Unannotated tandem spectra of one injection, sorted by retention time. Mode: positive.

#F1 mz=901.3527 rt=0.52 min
152.057 48
153.060 3
226.093 100
227.095 8
451.180 61
452.183 13
453.183 2

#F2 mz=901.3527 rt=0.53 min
152.056 45
153.057 3
226.093 100
227.096 11
451.179 64
452.182 11

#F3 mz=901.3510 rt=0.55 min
152.057 46
153.059 2
226.093 100
227.097 8
451.180 68
452.183 14

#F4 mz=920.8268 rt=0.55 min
152.057 33
174.039 2
180.036 8
226.095 33
227.090 4
248.045 3
248.075 100
249.079 12
254.068 3
341.054 10
358.111 42
359.060 10
360.062 4
371.063 3
415.086 8
433.102 12
434.108 3
451.181 5
470.154 8
470.652 4
473.160 67
474.165 10
489.128 3
507.136 17
508.135 3
525.148 6
582.699 71
583.197 49
583.696 14
584.191 3
584.700 5
695.239 13
695.746 6
696.251 3
714.214 5
715.225 3

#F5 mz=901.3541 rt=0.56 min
152.057 47
153.056 2
226.093 100
227.097 9
451.179 65
452.184 15

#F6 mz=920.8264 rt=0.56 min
152.057 33
153.060 2
180.036 5
208.018 4
226.094 33
227.098 4
248.075 100
249.078 7
341.052 6
358.112 30
359.063 13
415.084 5
433.100 9
434.101 3
470.153 4
473.161 39
474.168 4
489.127 8
507.144 10
508.149 2
525.146 3
582.700 51
583.202 27
583.710 9
584.217 5
695.241 13
695.744 6
696.242 2
714.205 4

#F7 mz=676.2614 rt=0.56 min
135.030 5
152.057 61
153.053 2
226.094 100
227.097 10
451.180 15

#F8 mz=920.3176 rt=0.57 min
152.057 27
153.059 2
174.041 2
180.038 3
226.093 31
227.093 3
248.076 66
249.080 6
341.054 9
342.053 2
358.114 24
359.065 8
359.115 2
360.063 3
360.109 2
415.092 4
433.100 10
434.098 3
451.180 4
470.156 12
470.657 3
471.155 3
473.162 61
474.162 9
507.134 9
525.149 5
582.700 100
583.199 52
583.705 17
584.199 5
695.240 21
695.739 13
696.244 8
697.237 3
714.216 4
715.215 3

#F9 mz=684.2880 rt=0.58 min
135.028 5
152.056 87
153.039 3
153.061 10
165.066 3
226.093 100
227.093 19
237.984 2
241.028 3
248.076 5
267.005 2
319.030 3
342.060 2
345.049 3
358.107 3
366.036 2
415.097 3
419.088 2
442.122 2
458.228 2
472.431 2
473.123 3
481.191 2
513.934 3
525.099 2
591.167 2
622.050 2

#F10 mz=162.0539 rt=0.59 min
84.962 7
97.030 9
97.061 13
103.038 6
114.959 6
125.058 28
140.044 5
142.963 6
144.045 13
153.039 8
162.055 100

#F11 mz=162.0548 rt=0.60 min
88.023 13
97.062 6
112.996 10
121.038 10
134.061 12
135.033 6
140.045 12
143.067 20
144.047 13
144.070 7
145.050 7
162.053 100

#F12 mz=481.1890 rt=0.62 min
137.041 6
152.058 25
182.064 5
225.056 5
233.974 6
248.074 32
256.097 5
258.090 5
265.047 7
297.111 6
319.068 5
350.845 4
352.064 5
364.846 8
368.924 7
382.104 4
402.026 5
418.091 6
421.164 5
424.989 4
436.152 4
442.054 5
443.058 4
463.184 4
464.117 5
481.189 100

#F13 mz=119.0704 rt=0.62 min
89.062 100

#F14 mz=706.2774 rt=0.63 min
137.044 8
152.059 7
156.975 7
182.065 7
186.063 11
226.089 8
227.091 10
239.024 7
244.121 7
248.048 15
252.066 7
258.086 8
302.066 7
319.147 7
325.110 7
325.939 8
362.914 12
371.056 7
373.003 7
381.145 8
409.008 10
413.970 7
419.091 8
452.119 6
466.909 6
480.194 12
481.190 100
482.188 13
483.188 11
484.021 8
484.127 6
487.073 7
556.200 11
590.741 13
623.012 10
704.382 7

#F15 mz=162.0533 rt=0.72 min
74.932 8
116.051 22
116.966 5
121.047 9
125.042 11
130.035 11
134.058 15
142.960 12
162.055 100

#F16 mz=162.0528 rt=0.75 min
107.038 6
144.040 6
144.102 5
145.042 7
162.055 100

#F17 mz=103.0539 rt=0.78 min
77.038 5
103.055 100

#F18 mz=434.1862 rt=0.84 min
100.042 7
144.979 8
146.162 7
159.070 11
166.085 10
200.086 7
201.066 11
210.905 5
214.934 9
237.992 7
244.033 6
254.112 8
272.137 6
273.133 7
281.164 6
286.060 13
295.116 7
313.982 8
315.165 7
329.151 6
336.104 6
362.793 7
363.396 5
365.063 6
373.166 10
382.005 8
392.169 10
394.074 4
414.094 10
416.105 6
416.170 6
417.427 10
434.191 100

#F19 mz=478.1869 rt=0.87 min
113.059 76
120.082 11
143.068 63
155.071 33
168.053 12
183.084 12
185.080 41
186.076 26
197.079 11
202.012 11
203.093 100
215.061 14
221.082 11
221.104 13
222.100 13
226.034 14
238.050 13
254.115 11
257.993 13
258.080 15
273.131 12
279.145 44
280.146 34
286.098 12
301.141 17
315.987 12
318.087 12
344.967 17
388.148 12
395.117 18
398.051 12
411.182 12
421.163 43
448.401 22
457.226 12
478.190 36

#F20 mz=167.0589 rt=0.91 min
103.056 2
120.080 100
121.083 14
131.049 2
149.057 3

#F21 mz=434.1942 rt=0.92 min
120.044 6
129.101 6
131.002 7
131.076 9
140.066 13
154.048 9
169.095 16
178.007 7
185.059 8
189.097 7
201.067 10
206.967 6
233.048 7
233.094 8
237.075 6
240.076 9
247.157 5
253.025 7
259.049 10
266.066 8
289.025 7
290.160 6
297.005 8
306.125 6
323.158 6
325.154 9
328.961 6
337.098 6
364.396 9
368.174 10
374.162 9
415.124 6
417.155 5
420.249 10
432.229 7
434.189 100

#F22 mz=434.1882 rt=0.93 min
127.080 4
129.056 4
140.066 6
151.074 3
156.071 3
169.103 3
172.070 4
180.090 4
191.078 3
196.156 6
201.072 6
209.112 3
235.059 3
239.181 3
251.013 5
259.050 4
267.177 5
268.081 3
274.066 3
277.048 4
277.978 3
293.806 4
304.109 5
310.882 4
322.146 5
323.169 5
336.055 4
365.064 5
374.161 7
384.139 6
386.003 4
392.176 4
393.202 5
416.214 3
428.014 3
434.189 100

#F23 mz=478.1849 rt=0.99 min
85.027 22
87.043 18
97.033 38
101.055 14
113.057 37
127.041 69
129.056 25
143.070 100
146.052 17
148.039 22
151.030 22
155.068 16
185.081 45
193.066 15
196.087 16
203.086 15
209.005 20
221.114 14
231.135 15
235.046 20
249.165 18
258.081 15
261.150 22
279.143 55
280.149 15
285.871 19
296.032 15
318.047 15
329.035 16
335.097 15
350.782 15
395.120 27
457.191 15
463.183 44
475.173 22
478.183 53

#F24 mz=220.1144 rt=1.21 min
87.078 3
90.054 42
98.025 6
99.027 3
118.942 5
124.072 6
132.100 6
135.946 4
142.093 5
184.099 6
189.829 7
191.028 4
198.046 6
202.106 27
203.109 5
218.105 4
220.117 100

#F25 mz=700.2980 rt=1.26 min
136.036 6
242.093 7
245.067 11
267.943 12
300.975 11
319.088 9
322.112 7
331.116 9
377.098 7
392.075 9
397.451 9
403.054 9
421.165 6
475.105 5
481.193 100
482.203 15
483.210 6
532.183 6
570.661 13
622.019 7
645.396 9
669.036 7

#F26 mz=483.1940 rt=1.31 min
421.172 3
481.091 2
481.188 100
483.196 11

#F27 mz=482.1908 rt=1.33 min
155.012 8
172.074 5
173.039 6
203.052 7
210.979 6
227.093 4
258.918 4
272.064 4
273.052 5
274.074 4
301.123 8
302.108 5
316.944 6
317.166 8
325.939 5
331.226 5
333.140 6
351.782 6
361.137 4
388.078 6
388.120 5
421.162 6
422.126 6
429.976 5
457.022 5
459.073 6
463.178 21
464.130 4
466.202 4
476.496 4
477.871 7
480.182 6
480.226 5
480.685 7
482.192 100

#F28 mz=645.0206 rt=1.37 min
136.923 22
255.160 30
259.125 36
279.057 39
307.045 18
350.930 22
367.043 23
370.081 21
378.915 43
383.443 40
394.035 84
405.145 22
413.668 51
424.952 39
427.137 21
429.997 24
472.063 21
497.485 26
510.594 32
529.580 22
539.212 18
544.161 23
545.008 21
585.010 18
601.793 32
643.238 60
645.019 100

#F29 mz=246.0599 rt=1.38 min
138.093 93
146.028 78
162.988 100
187.055 78
221.134 85
222.933 59
228.984 78
234.974 78

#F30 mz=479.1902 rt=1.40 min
85.026 60
87.046 41
97.026 41
113.059 91
129.061 34
132.072 28
143.072 100
144.070 39
186.084 52
203.087 40
204.094 35
235.138 45
250.091 39
253.064 27
258.089 41
261.131 27
279.135 39
297.873 31
319.135 27
323.009 27
339.264 51
340.763 28
341.222 32
361.174 44
362.409 29
363.142 34
367.177 38
387.184 27
389.653 42
395.120 31
396.125 29
405.017 58
425.133 33
446.003 52
463.176 58
464.177 44

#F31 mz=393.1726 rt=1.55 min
125.133 6
149.018 6
186.063 7
195.066 6
198.074 6
222.033 6
266.015 8
268.043 7
289.105 6
289.937 6
290.070 6
292.988 5
305.119 6
308.227 6
315.149 5
322.095 7
327.247 6
328.078 9
331.112 6
331.208 9
332.001 7
369.085 4
370.109 8
371.106 7
374.173 9
390.943 5
391.195 14
393.175 100

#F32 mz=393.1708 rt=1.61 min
178.093 7
185.191 10
191.004 6
211.006 5
218.088 5
227.205 7
239.076 6
243.109 6
265.049 6
265.887 7
275.061 7
283.250 7
288.120 7
301.123 7
319.017 10
327.166 7
330.970 7
389.111 8
391.112 5
393.171 100

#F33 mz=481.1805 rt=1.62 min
83.048 10
132.042 8
143.071 16
162.053 12
203.056 11
204.006 8
207.111 12
213.989 11
245.051 8
245.957 12
250.081 12
261.089 20
271.081 11
277.057 9
279.158 14
291.060 19
296.098 11
301.128 8
321.041 12
334.124 10
339.217 11
355.042 12
361.151 10
368.084 9
370.058 11
381.130 9
404.170 14
405.271 9
421.163 14
433.402 14
463.189 10
464.154 10
478.181 100
478.695 12
479.041 11
479.184 33

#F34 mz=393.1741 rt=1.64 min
90.946 6
143.135 7
154.049 4
170.044 3
175.023 4
187.973 6
193.069 4
249.078 7
271.089 4
286.135 3
289.055 4
322.994 3
335.140 4
345.008 3
349.015 4
355.155 4
375.098 8
391.087 5
393.171 100

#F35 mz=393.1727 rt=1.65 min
83.085 6
114.864 4
134.054 6
177.001 4
187.014 5
194.122 6
200.051 5
223.025 8
227.195 6
230.081 5
241.013 6
253.116 4
261.039 4
264.853 7
296.034 6
300.973 11
304.194 5
307.101 5
322.066 4
325.112 6
328.949 8
341.177 5
341.244 5
345.113 5
347.189 6
348.151 6
365.172 4
370.199 4
377.159 6
393.172 100

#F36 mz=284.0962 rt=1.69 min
97.027 8
127.049 9
133.085 10
135.031 22
136.064 10
139.004 7
152.046 7
159.991 5
164.058 25
165.055 12
166.986 10
180.103 8
181.056 17
210.062 100
211.042 11
217.008 8
224.091 11
237.125 6
242.012 8
249.052 10
267.158 7
275.037 10
282.059 8

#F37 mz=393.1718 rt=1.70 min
132.888 5
173.091 5
178.059 5
195.176 7
211.146 6
219.069 7
247.132 6
249.074 7
258.078 5
264.043 5
264.081 8
277.158 9
291.148 11
301.122 15
316.886 5
350.116 4
352.943 5
359.964 5
370.018 6
370.218 8
376.466 6
393.174 100

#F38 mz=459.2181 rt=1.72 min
87.041 7
101.058 8
112.114 8
119.066 17
120.068 12
127.035 7
143.069 100
144.072 17
145.060 8
160.995 9
161.077 18
167.071 8
180.097 7
185.081 47
189.082 7
203.093 18
204.092 9
222.013 6
243.079 7
243.119 12
261.135 11
279.144 13
280.149 11
281.064 8
307.029 9
332.126 7
333.174 9
353.018 10
359.044 10
360.240 10
366.076 9
397.126 9
401.100 11
435.069 7
457.202 8
457.242 8

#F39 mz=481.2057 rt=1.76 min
79.023 31
140.960 19
159.023 18
161.009 19
166.071 20
185.007 23
192.995 16
193.041 23
203.088 24
227.085 19
231.072 18
235.022 26
249.084 22
250.153 34
286.291 23
301.128 33
326.316 25
336.991 16
342.924 23
361.148 33
372.858 20
377.099 25
383.155 28
409.974 29
418.218 16
420.210 19
421.164 100
450.089 29
451.168 17
461.090 19
463.167 32
478.197 39
478.271 18
478.686 79
479.185 66
479.233 17

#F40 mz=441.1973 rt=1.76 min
97.027 13
99.984 7
101.058 12
121.062 9
127.039 7
135.117 8
143.071 100
144.072 6
155.071 7
161.084 16
166.099 6
179.095 5
184.974 6
185.081 10
203.089 12
243.124 6
261.124 9
263.984 8
264.159 6
277.891 5
279.132 5
319.178 5
330.105 8
337.076 6
346.032 5
361.082 7
368.220 6
368.808 10
372.098 5
375.188 6
391.072 5
392.790 5
411.053 6
411.164 6
417.743 6
421.177 5

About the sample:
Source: Homo sapiens
Mass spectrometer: maXis impact HD
Preparation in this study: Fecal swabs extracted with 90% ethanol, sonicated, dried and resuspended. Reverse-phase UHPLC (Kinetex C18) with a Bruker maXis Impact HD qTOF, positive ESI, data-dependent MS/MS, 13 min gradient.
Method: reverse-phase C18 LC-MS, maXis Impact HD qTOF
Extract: 90% ethanol-water
Material: stool (fecal swab)
Dataset: American Gut Phase 1 - Metabolomics
Repository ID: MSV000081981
